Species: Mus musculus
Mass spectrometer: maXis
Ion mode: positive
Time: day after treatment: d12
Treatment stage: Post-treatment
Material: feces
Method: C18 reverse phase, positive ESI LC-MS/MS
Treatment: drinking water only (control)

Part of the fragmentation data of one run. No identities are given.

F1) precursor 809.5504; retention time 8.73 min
# m/z,intensità
117.0924,0.035
151.0847,0.025
175.1356,0.039
186.1308,0.042
319.1832,0.030
447.2987,0.025
505.3524,0.027
584.4259,0.030
748.1476,0.027
809.5508,1.000

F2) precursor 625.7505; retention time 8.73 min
# m/z,intensità
144.0760,0.071
331.2297,0.083
434.2876,0.071
447.2865,0.098
481.2607,0.097
622.0292,0.183
622.7187,0.071
623.0425,0.280
623.3870,0.157
625.7476,1.000

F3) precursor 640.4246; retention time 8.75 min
# m/z,intensità
175.1342,0.051
313.2050,0.050
339.1827,0.061
389.2527,0.066
390.2570,0.053
484.2991,0.069
505.3459,0.047
513.3207,0.065
638.3714,0.052
640.4254,1.000

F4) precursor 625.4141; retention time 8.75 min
# m/z,intensità
117.0949,0.094
413.9832,0.083
437.2482,0.076
447.2947,0.075
477.9922,0.093
540.0063,0.170
622.0370,0.635
623.0436,0.204
623.3884,0.084
625.4123,1.000

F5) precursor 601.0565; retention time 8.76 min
# m/z,intensità
99.0803,0.088
134.0978,0.088
175.1319,0.086
233.1909,0.092
315.1770,0.087
389.2572,0.086
419.2676,0.090
421.2427,0.139
448.2979,0.104
601.0536,1.000

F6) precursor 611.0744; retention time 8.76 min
# m/z,intensità
157.1252,0.135
166.0930,0.144
389.2510,0.220
505.3018,0.161
608.0375,0.139
608.0680,0.129
608.3855,0.175
608.7256,0.132
609.3895,0.126
611.0715,1.000

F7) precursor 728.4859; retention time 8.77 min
# m/z,intensità
115.0757,0.025
117.0902,0.021
389.2239,0.024
699.4811,0.075
699.9829,0.056
700.4885,0.022
703.4557,0.020
703.8035,0.032
704.1334,0.020
728.4866,1.000

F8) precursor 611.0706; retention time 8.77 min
# m/z,intensità
117.0934,0.053
132.9880,0.061
224.1199,0.052
447.3013,0.056
496.3062,0.056
505.3353,0.084
553.3203,0.080
563.3889,0.065
586.0505,0.064
611.0710,1.000

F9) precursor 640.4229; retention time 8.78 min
# m/z,intensità
87.0430,0.066
191.0994,0.062
397.2285,0.082
455.2732,0.055
505.3368,0.058
580.7126,0.079
585.7187,0.105
596.3942,0.082
637.3830,0.071
640.4194,1.000

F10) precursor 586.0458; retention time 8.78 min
# m/z,intensità
133.0843,0.133
134.0860,0.106
299.1423,0.105
313.1957,0.131
331.2141,0.145
389.2530,0.106
417.2592,0.141
419.2642,0.126
505.3218,0.151
586.0436,1.000

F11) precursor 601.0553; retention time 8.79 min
# m/z,intensità
175.1359,0.195
331.2068,0.240
353.1995,0.209
382.2228,0.299
447.3012,0.280
469.2859,0.188
505.3357,0.306
541.3276,0.204
581.3875,0.221
601.0549,1.000

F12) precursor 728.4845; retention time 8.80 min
# m/z,intensità
117.0915,0.022
186.1243,0.023
389.2238,0.026
447.2982,0.019
699.4828,0.073
699.9862,0.043
700.4775,0.025
703.7887,0.024
704.1204,0.022
728.4859,1.000

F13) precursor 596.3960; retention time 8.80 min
# m/z,intensità
133.0891,0.064
175.1315,0.113
221.1485,0.068
331.2116,0.067
375.2322,0.066
389.2459,0.069
407.2300,0.065
447.2991,0.070
523.3054,0.070
596.3943,1.000

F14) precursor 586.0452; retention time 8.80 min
# m/z,intensità
117.0963,0.125
233.1758,0.144
255.1595,0.106
313.1962,0.130
389.2559,0.233
396.7469,0.105
505.3393,0.117
563.3788,0.122
582.3773,0.116
586.0430,1.000

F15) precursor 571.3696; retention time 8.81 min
# m/z,intensità
117.0900,0.145
389.2542,0.112
391.2344,0.088
393.7627,0.087
396.2361,0.121
410.2381,0.123
447.2860,0.131
466.3124,0.110
552.3610,0.140
571.3702,1.000

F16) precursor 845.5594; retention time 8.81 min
# m/z,intensità
115.0746,0.051
206.1444,0.039
233.1756,0.032
244.1675,0.034
333.1523,0.038
797.4815,0.033
813.0319,0.030
841.5935,0.040
842.9393,0.034
845.5604,1.000

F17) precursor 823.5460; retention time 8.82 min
# m/z,intensità
103.0422,0.029
108.0867,0.019
115.0742,0.023
117.0902,0.035
175.1308,0.028
186.1251,0.028
447.2971,0.022
781.8266,0.028
795.0356,0.022
823.5447,1.000

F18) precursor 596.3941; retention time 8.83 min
# m/z,intensità
117.0910,0.057
133.0883,0.062
331.2080,0.075
349.1818,0.090
389.2523,0.067
393.2104,0.071
447.2953,0.067
563.3759,0.087
593.7122,0.067
596.3928,1.000

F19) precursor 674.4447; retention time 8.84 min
# m/z,intensità
117.0905,0.069
393.2046,0.053
579.3687,0.045
615.0782,0.047
619.4339,0.048
641.9462,0.096
670.9617,0.212
671.4619,0.219
671.7557,0.047
674.4428,1.000

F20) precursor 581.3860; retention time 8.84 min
# m/z,intensità
118.0928,0.062
313.1975,0.079
331.2080,0.096
349.1849,0.091
389.2462,0.059
461.2719,0.065
505.3394,0.092
578.6984,0.090
579.3640,0.071
581.3813,1.000

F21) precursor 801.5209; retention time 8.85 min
# m/z,intensità
103.0376,0.018
117.0878,0.025
157.0986,0.016
186.1200,0.015
215.1419,0.013
709.4351,0.013
773.0229,0.020
781.8270,0.013
799.4766,0.015
801.5194,1.000

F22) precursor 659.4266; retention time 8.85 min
# m/z,intensità
115.0763,0.046
117.0903,0.065
144.0741,0.043
387.2357,0.045
447.2807,0.047
505.3300,0.049
563.3743,0.044
657.0748,0.055
657.4102,0.051
659.4249,1.000

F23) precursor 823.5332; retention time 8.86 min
# m/z,intensità
117.0916,0.024
175.1305,0.038
521.3369,0.020
563.3717,0.028
695.4212,0.028
766.8289,0.024
767.4814,0.023
794.5347,0.027
820.4963,0.022
823.5333,1.000

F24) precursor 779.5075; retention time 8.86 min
# m/z,intensità
117.0897,0.041
175.1308,0.029
186.1209,0.016
233.1712,0.022
255.1515,0.019
375.1927,0.025
549.3146,0.016
750.5024,0.040
750.9979,0.021
779.5071,1.000

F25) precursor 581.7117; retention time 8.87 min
# m/z,intensità
115.0754,0.050
117.0919,0.077
233.1697,0.073
319.1647,0.064
331.2045,0.049
389.2464,0.084
447.2957,0.098
537.3241,0.053
579.3472,0.081
581.7108,1.000

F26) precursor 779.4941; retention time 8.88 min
# m/z,intensità
103.0380,0.014
117.0883,0.021
157.1170,0.014
433.2333,0.023
447.2855,0.015
491.2622,0.016
549.3170,0.011
679.4374,0.013
750.4917,0.014
779.4932,1.000

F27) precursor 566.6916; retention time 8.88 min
# m/z,intensità
90.9707,0.130
117.0867,0.095
133.0794,0.114
255.0477,0.096
278.1398,0.089
363.1880,0.095
421.2297,0.096
447.2797,0.116
563.9902,0.093
566.6926,1.000

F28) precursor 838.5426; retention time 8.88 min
# m/z,intensità
108.0859,0.025
151.0789,0.028
157.1177,0.023
175.1282,0.030
197.1110,0.025
233.1687,0.023
467.3087,0.022
609.3669,0.030
835.0172,0.023
838.5401,1.000

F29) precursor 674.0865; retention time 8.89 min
# m/z,intensità
166.0828,0.051
419.2350,0.044
447.2763,0.050
630.0641,0.051
630.3948,0.047
641.3627,0.062
670.4395,0.088
670.9460,0.099
671.4382,0.084
674.0863,1.000

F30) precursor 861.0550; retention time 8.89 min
# m/z,intensità
139.0791,0.051
186.1205,0.041
372.2031,0.041
752.4494,0.043
790.4875,0.044
795.0101,0.048
828.5140,0.045
859.0509,0.044
859.5349,0.090
861.0553,1.000

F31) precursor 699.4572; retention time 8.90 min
# m/z,intensità
117.0876,0.017
166.0901,0.013
186.1186,0.015
233.1670,0.013
389.2383,0.017
447.2832,0.027
505.3147,0.020
563.3615,0.012
674.4208,0.020
699.4568,1.000

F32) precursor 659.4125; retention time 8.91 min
# m/z,intensità
158.9636,0.034
389.2392,0.055
463.7666,0.032
505.3212,0.044
513.3004,0.035
539.2896,0.034
563.3600,0.032
656.3600,0.031
656.7234,0.034
659.4094,1.000

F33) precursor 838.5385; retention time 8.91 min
# m/z,intensità
108.0818,0.031
117.0890,0.035
151.0793,0.026
377.2010,0.034
467.2956,0.026
496.3074,0.036
589.8655,0.023
670.4426,0.024
796.5287,0.023
838.5386,1.000

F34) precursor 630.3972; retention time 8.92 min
# m/z,intensità
115.0721,0.044
133.0826,0.059
175.1285,0.047
331.0918,0.080
418.7565,0.046
503.3047,0.045
627.3665,0.059
627.7090,0.093
628.0486,0.057
630.3942,1.000

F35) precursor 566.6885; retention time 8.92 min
# m/z,intensità
89.0599,0.139
144.0712,0.182
158.9631,0.139
175.1307,0.109
261.1309,0.109
352.1902,0.115
400.2446,0.145
410.2290,0.144
433.2432,0.129
566.6895,1.000

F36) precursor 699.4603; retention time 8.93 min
# m/z,intensità
87.0430,0.008
115.0736,0.008
117.0879,0.015
175.1292,0.010
389.2414,0.012
505.3215,0.009
506.3264,0.009
563.3640,0.016
680.4451,0.008
699.4598,1.000

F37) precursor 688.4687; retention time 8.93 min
# m/z,intensità
117.0891,0.640
175.1302,0.714
331.2002,0.395
389.2415,0.835
429.2693,0.449
447.2814,1.000
505.3241,0.816
563.3610,0.543
621.3998,0.748
679.4432,0.860

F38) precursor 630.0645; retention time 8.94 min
# m/z,intensità
331.0920,0.090
343.0938,0.104
389.2422,0.060
437.2285,0.052
438.2713,0.052
440.2488,0.062
447.2830,0.085
497.3057,0.054
628.3735,0.077
630.0647,1.000

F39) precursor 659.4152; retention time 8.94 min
# m/z,intensità
117.0877,0.057
133.0810,0.062
349.1665,0.050
387.2264,0.057
562.3577,0.054
615.7261,0.055
621.4070,0.051
622.4040,0.061
655.3685,0.059
659.4153,1.000

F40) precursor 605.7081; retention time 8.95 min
# m/z,intensità
89.0564,0.085
233.1635,0.082
349.1778,0.083
389.2451,0.132
403.2253,0.138
435.2495,0.082
447.2830,0.082
490.2896,0.090
586.0350,0.084
605.7067,1.000

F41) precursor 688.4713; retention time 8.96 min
# m/z,intensità
117.0885,0.448
175.1291,0.490
389.2407,1.000
447.2857,0.708
448.2887,0.359
505.3240,0.715
563.3628,0.572
621.4066,0.420
622.4076,0.250
679.4454,0.493

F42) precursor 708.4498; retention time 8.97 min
# m/z,intensità
97.0628,0.064
188.0979,0.046
403.2330,0.058
469.2769,0.058
549.3284,0.059
670.4391,0.090
670.9465,0.081
671.4382,0.060
706.4498,0.332
708.4496,1.000

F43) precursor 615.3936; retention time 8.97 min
# m/z,intensità
117.0891,0.072
329.2363,1.000
330.2362,0.280
331.2374,0.042
447.2814,0.067
454.2437,0.050
483.7745,0.043
509.2801,0.053
567.3235,0.074
615.3917,0.396

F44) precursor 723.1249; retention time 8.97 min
# m/z,intensità
173.0968,0.061
433.7531,0.063
565.3473,0.051
663.4323,0.091
663.7639,0.069
720.4701,0.052
720.9700,0.075
721.2178,0.062
721.4757,0.344
723.1210,1.000

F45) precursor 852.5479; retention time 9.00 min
# m/z,intensità
108.0829,0.027
117.0891,0.033
157.0999,0.022
175.1277,0.026
186.1254,0.018
215.1397,0.019
521.3483,0.017
563.3608,0.018
751.4542,0.018
852.5482,1.000

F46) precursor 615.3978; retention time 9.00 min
# m/z,intensità
117.0896,0.076
133.0823,0.045
329.2360,0.336
330.2397,0.079
389.2374,0.088
429.2744,0.057
503.3111,0.053
581.3433,0.049
613.4296,0.064
615.3931,1.000

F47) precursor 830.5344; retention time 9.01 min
# m/z,intensità
157.1162,0.022
175.1299,0.024
186.1194,0.027
389.2451,0.017
419.2155,0.020
447.2832,0.022
535.3058,0.030
709.4248,0.022
801.5270,0.020
830.5349,1.000

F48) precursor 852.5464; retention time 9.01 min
# m/z,intensità
175.1313,0.033
186.1222,0.031
389.2462,0.029
405.2262,0.027
447.2817,0.047
522.2968,0.032
740.4757,0.027
753.4500,0.027
824.0499,0.030
852.5468,1.000

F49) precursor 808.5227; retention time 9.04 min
# m/z,intensità
117.0902,0.030
157.1196,0.023
175.1311,0.018
375.1898,0.018
389.2465,0.019
433.2314,0.019
447.2865,0.021
491.2691,0.025
780.0240,0.018
808.5222,1.000

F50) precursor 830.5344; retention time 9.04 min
# m/z,intensità
103.0388,0.020
108.0850,0.026
115.0740,0.026
117.0909,0.039
175.1284,0.025
186.1213,0.021
233.1704,0.021
361.1791,0.022
389.2506,0.021
830.5343,1.000

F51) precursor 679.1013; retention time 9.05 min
# m/z,intensità
89.0589,0.031
108.0841,0.051
115.0748,0.041
133.0839,0.053
157.1186,0.044
375.2279,0.034
411.2310,0.029
497.8086,0.029
676.4012,0.030
679.1006,1.000

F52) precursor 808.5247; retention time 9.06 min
# m/z,intensità
157.1181,0.013
175.1298,0.021
208.1110,0.014
375.1959,0.029
389.2459,0.033
621.4129,0.014
665.4017,0.021
779.5261,0.013
780.0208,0.016
808.5247,1.000

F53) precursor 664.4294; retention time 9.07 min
# m/z,intensità
87.0455,0.035
115.0783,0.032
144.0771,0.031
261.1277,0.034
389.2495,0.041
447.2856,0.030
563.3398,0.030
609.7418,0.037
661.7346,0.048
664.4297,1.000

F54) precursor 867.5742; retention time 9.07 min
# m/z,intensità
87.0422,0.021
117.0894,0.034
175.1290,0.020
177.1093,0.022
389.2433,0.025
491.2750,0.022
505.3381,0.020
551.3245,0.021
864.5603,0.020
867.5729,1.000

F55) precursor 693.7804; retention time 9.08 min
# m/z,intensità
313.1910,0.050
371.2387,0.075
389.2470,0.076
447.2887,0.067
447.7877,0.046
505.3272,0.084
621.4116,0.051
649.4082,0.067
649.7618,0.046
693.7788,1.000

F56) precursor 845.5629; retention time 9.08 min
# m/z,intensità
157.0974,0.017
157.1229,0.022
186.1225,0.025
233.1739,0.017
681.4403,0.018
739.4744,0.020
842.0356,0.028
842.2404,0.025
842.5663,0.019
845.5618,1.000

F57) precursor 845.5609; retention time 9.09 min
# m/z,intensità
117.0890,0.021
157.1049,0.019
175.1304,0.033
389.2444,0.025
563.3599,0.019
566.3564,0.019
842.0324,0.031
842.2399,0.023
843.8828,0.018
845.5607,1.000

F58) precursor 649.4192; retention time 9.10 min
# m/z,intensità
117.0886,0.041
360.1916,0.032
396.2364,0.039
411.2386,0.035
447.2883,0.065
563.3737,0.030
646.7183,0.038
647.0581,0.037
647.4040,0.046
649.4187,1.000

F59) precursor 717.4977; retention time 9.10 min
# m/z,intensità
117.0899,0.480
175.1319,0.453
186.1232,0.328
331.2058,0.431
389.2472,0.726
447.2875,1.000
505.3282,0.656
563.3677,0.296
621.4121,0.529
679.4576,0.465

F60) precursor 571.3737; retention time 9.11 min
# m/z,intensità
115.0752,0.071
121.1018,0.069
133.0833,0.064
177.1064,0.065
331.2052,0.069
389.2426,0.104
429.2760,0.075
447.2858,0.090
551.3372,0.072
571.3719,1.000

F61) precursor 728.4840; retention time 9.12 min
# m/z,intensità
99.0784,0.008
117.0882,0.011
175.1293,0.007
233.1706,0.010
389.2429,0.012
447.2805,0.013
505.3232,0.017
563.3669,0.008
621.4067,0.007
728.4847,1.000

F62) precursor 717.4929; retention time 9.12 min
# m/z,intensità
117.0899,0.672
175.1301,0.468
233.1700,0.333
389.2433,0.859
447.2832,1.000
505.3258,0.844
563.3685,0.632
619.3911,0.315
621.4073,0.439
679.4451,0.337

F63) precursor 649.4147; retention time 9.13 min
# m/z,intensità
117.0882,0.026
133.0851,0.036
373.2156,0.047
437.2238,0.027
469.2832,0.031
487.3187,0.029
567.3234,0.026
579.3936,0.026
593.3738,0.033
649.4148,1.000

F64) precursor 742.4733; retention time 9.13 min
# m/z,intensità
99.0820,0.040
117.0885,0.046
133.0828,0.052
144.0696,0.034
166.0841,0.045
175.1288,0.034
389.2455,0.042
507.2979,0.034
687.4442,0.041
742.4720,1.000

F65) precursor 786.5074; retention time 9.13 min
# m/z,intensità
117.0878,0.022
175.1304,0.022
371.2317,0.019
389.2433,0.029
593.3785,0.019
621.4061,0.024
737.4472,0.022
757.5042,0.022
758.0065,0.035
786.5076,1.000

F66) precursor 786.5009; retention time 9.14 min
# m/z,intensità
157.1187,0.022
389.2050,0.021
447.2765,0.031
709.4538,0.028
727.4454,0.023
727.7910,0.021
742.1319,0.023
742.4600,0.021
757.4980,0.038
786.4999,1.000

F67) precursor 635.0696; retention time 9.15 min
# m/z,intensità
117.0876,0.042
371.2297,0.023
447.2769,0.049
505.3155,0.027
563.3622,0.064
581.3356,0.028
631.8815,0.023
632.3815,0.047
632.7211,0.023
635.0671,1.000

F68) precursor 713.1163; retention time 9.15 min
# m/z,intensità
117.0899,0.045
133.0826,0.041
305.1466,0.026
387.2292,0.028
389.2393,0.029
393.1993,0.025
505.3180,0.029
710.4257,0.027
711.4713,0.028
713.1146,1.000

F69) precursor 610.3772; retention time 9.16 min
# m/z,intensità
117.0893,0.116
133.0816,0.113
331.1974,0.126
377.2027,0.101
389.2426,0.124
424.2730,0.098
504.3005,0.102
505.3205,0.100
591.3698,0.120
610.3780,1.000

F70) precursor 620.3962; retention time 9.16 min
# m/z,intensità
97.0628,0.034
133.0820,0.033
363.1910,0.035
413.9613,0.032
475.9738,0.045
477.9735,0.041
539.9924,0.080
558.0000,0.034
618.0333,0.036
620.3940,1.000

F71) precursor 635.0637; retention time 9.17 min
# m/z,intensità
117.0879,0.040
188.0939,0.029
349.1688,0.028
389.2371,0.074
447.2766,0.033
476.2861,0.030
491.3022,0.027
505.3135,0.042
632.1265,0.026
635.0630,1.000

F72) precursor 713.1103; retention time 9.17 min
# m/z,intensità
117.0875,0.028
157.1157,0.024
368.1928,0.022
389.2348,0.022
447.2790,0.042
653.4063,0.036
695.4301,0.024
710.4166,0.026
711.4136,0.027
713.1083,1.000

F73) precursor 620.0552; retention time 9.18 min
# m/z,intensità
117.0870,0.046
289.9287,0.036
305.1443,0.039
393.9570,0.035
447.2790,0.050
475.9789,0.042
539.9863,0.081
563.3506,0.049
617.3671,0.036
620.0539,1.000

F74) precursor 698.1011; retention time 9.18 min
# m/z,intensità
117.0889,0.021
133.0815,0.035
157.1149,0.021
197.1082,0.028
419.2411,0.024
447.2762,0.026
695.4225,0.028
695.7404,0.031
696.0764,0.027
698.1006,1.000

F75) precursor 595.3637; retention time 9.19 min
# m/z,intensità
103.0371,0.089
331.1972,0.089
345.1989,0.086
389.2304,0.137
395.2373,0.089
447.2736,0.106
449.2645,0.082
505.3160,0.116
592.0350,0.081
595.3643,1.000

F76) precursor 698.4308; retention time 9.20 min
# m/z,intensità
89.0555,0.028
99.0767,0.048
117.0860,0.025
133.0792,0.034
389.2330,0.031
396.7248,0.023
519.2849,0.024
643.4042,0.024
695.4172,0.024
698.4303,1.000

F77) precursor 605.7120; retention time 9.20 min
# m/z,intensità
87.0414,0.057
117.0859,0.054
175.1266,0.051
313.1839,0.052
331.1959,0.037
345.1892,0.046
389.2375,0.045
403.2314,0.039
537.2936,0.038
605.7088,1.000

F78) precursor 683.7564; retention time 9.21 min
# m/z,intensità
108.0804,0.064
117.0861,0.041
405.2311,0.038
497.2865,0.028
535.3127,0.042
609.3541,0.038
681.0673,0.037
681.4024,0.045
681.7404,0.033
683.7571,1.000

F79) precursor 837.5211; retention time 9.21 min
# m/z,intensità
103.0378,0.022
117.0880,0.023
157.1190,0.021
447.2760,0.020
505.3084,0.033
525.3313,0.025
723.4178,0.021
790.8264,0.031
791.4853,0.031
837.5216,1.000

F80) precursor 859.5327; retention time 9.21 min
# m/z,intensità
99.0788,0.051
103.0379,0.029
108.0808,0.027
175.1255,0.031
205.1027,0.032
505.3116,0.034
805.8211,0.045
824.5106,0.027
830.5284,0.030
859.5332,1.000

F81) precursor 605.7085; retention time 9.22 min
# m/z,intensità
115.0722,0.024
117.0871,0.051
233.1632,0.028
305.1447,0.020
331.1905,0.022
389.2343,0.058
391.2387,0.021
432.2532,0.039
447.2747,0.050
605.7072,1.000

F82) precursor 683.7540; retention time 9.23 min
# m/z,intensità
89.0567,0.025
133.0813,0.027
313.1905,0.017
419.2445,0.026
446.2598,0.023
449.2479,0.018
505.3065,0.021
680.7404,0.020
681.0669,0.018
683.7551,1.000

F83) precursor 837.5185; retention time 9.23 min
# m/z,intensità
117.0870,0.033
157.1147,0.026
375.1834,0.024
505.3151,0.033
791.1395,0.041
791.4764,0.029
791.4910,0.026
791.8214,0.047
835.1662,0.030
837.5198,1.000

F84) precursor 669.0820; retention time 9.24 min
# m/z,intensità
133.0808,0.030
157.1168,0.029
359.2070,0.027
377.1949,0.029
666.0540,0.027
666.3961,0.052
666.7329,0.030
667.0593,0.029
667.3837,0.050
669.0792,1.000

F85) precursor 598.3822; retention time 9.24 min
# m/z,intensità
117.0854,0.661
377.1983,0.595
380.2283,0.661
389.2363,0.562
432.2583,0.585
447.2738,0.672
505.3137,0.843
595.3557,0.712
595.6974,0.789
596.0303,1.000

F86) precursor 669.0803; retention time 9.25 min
# m/z,intensità
99.0760,0.026
117.0866,0.028
177.1068,0.022
345.1878,0.023
389.2312,0.024
565.3350,0.022
666.3958,0.037
667.0615,0.022
667.3724,0.027
669.0790,1.000

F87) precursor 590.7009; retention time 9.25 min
# m/z,intensità
117.0860,0.049
313.1890,0.069
389.2339,0.045
447.2673,0.038
468.2815,0.040
563.3488,0.047
587.8472,0.048
588.0979,0.117
588.3439,0.053
590.6993,1.000

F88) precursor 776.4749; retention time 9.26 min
# m/z,intensità
117.0862,0.068
166.0809,0.042
175.1261,0.045
389.2306,0.043
433.2608,0.037
447.2687,0.054
549.3391,0.045
716.7775,0.036
729.7682,0.044
776.4725,1.000

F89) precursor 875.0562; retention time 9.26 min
# m/z,intensità
99.0756,0.017
115.0722,0.020
177.1054,0.021
507.2993,0.021
563.3484,0.030
637.3898,0.018
762.1357,0.018
872.5492,0.020
873.5300,0.038
875.0549,1.000

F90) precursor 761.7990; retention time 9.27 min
# m/z,intensità
757.4835,0.074
757.9860,0.923
758.4887,0.825
758.9899,0.370
759.4928,0.125
759.9891,0.056
761.8004,1.000

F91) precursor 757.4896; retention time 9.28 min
# m/z,intensità
117.0854,0.013
175.1260,0.017
186.1151,0.009
389.2380,0.014
447.2758,0.025
505.3150,0.017
563.3544,0.025
622.3967,0.009
755.4303,0.011
757.4894,1.000

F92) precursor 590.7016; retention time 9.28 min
# m/z,intensità
117.0854,0.023
133.0796,0.031
389.2378,0.071
447.2741,0.070
505.3131,0.050
526.3227,0.024
563.3563,0.039
588.1173,0.048
588.3521,0.051
590.7009,1.000

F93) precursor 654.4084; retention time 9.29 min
# m/z,intensità
117.0858,0.046
175.1259,0.043
405.2343,0.030
439.2517,0.031
483.2893,0.029
505.3119,0.031
651.3835,0.032
651.7146,0.076
652.0542,0.066
654.4066,1.000

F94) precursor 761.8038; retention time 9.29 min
# m/z,intensità
757.4861,0.106
757.9919,1.000
758.4929,0.991
758.9951,0.386
759.4924,0.210
759.9929,0.067
761.8030,0.650

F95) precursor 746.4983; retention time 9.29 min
# m/z,intensità
115.0707,0.375
117.0861,0.839
313.1834,0.459
389.2354,0.729
447.2731,1.000
505.3148,0.686
563.3513,0.590
621.3947,0.432
679.4323,0.411
737.4725,0.313

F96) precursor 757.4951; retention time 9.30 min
# m/z,intensità
117.0885,0.010
389.2382,0.013
447.2772,0.017
505.3161,0.012
563.3576,0.013
621.3999,0.009
679.4431,0.009
732.4589,0.011
737.4726,0.008
757.4959,1.000

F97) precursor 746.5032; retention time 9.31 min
# m/z,intensità
117.0875,0.502
157.1167,0.366
175.1273,0.514
313.1880,0.405
389.2387,0.595
447.2774,1.000
505.3178,0.788
563.3588,0.562
621.3995,0.883
679.4417,0.360

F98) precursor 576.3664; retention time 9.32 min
# m/z,intensità
87.0414,0.038
115.0749,0.043
389.2381,0.070
390.2397,0.035
447.2827,0.044
491.2673,0.039
504.8000,0.061
505.3190,0.098
573.1389,0.036
576.3643,1.000

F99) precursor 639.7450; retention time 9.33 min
# m/z,intensità
117.0881,0.025
363.1917,0.024
389.2419,0.043
407.2124,0.022
461.2793,0.031
564.3538,0.025
637.1664,0.023
637.4009,0.030
637.7300,0.023
639.7427,1.000

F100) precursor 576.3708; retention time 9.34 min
# m/z,intensità
117.0900,0.047
347.1961,0.076
389.2412,0.072
417.7539,0.044
431.2487,0.044
433.2276,0.050
447.2852,0.051
505.3284,0.060
563.3577,0.061
576.3699,1.000
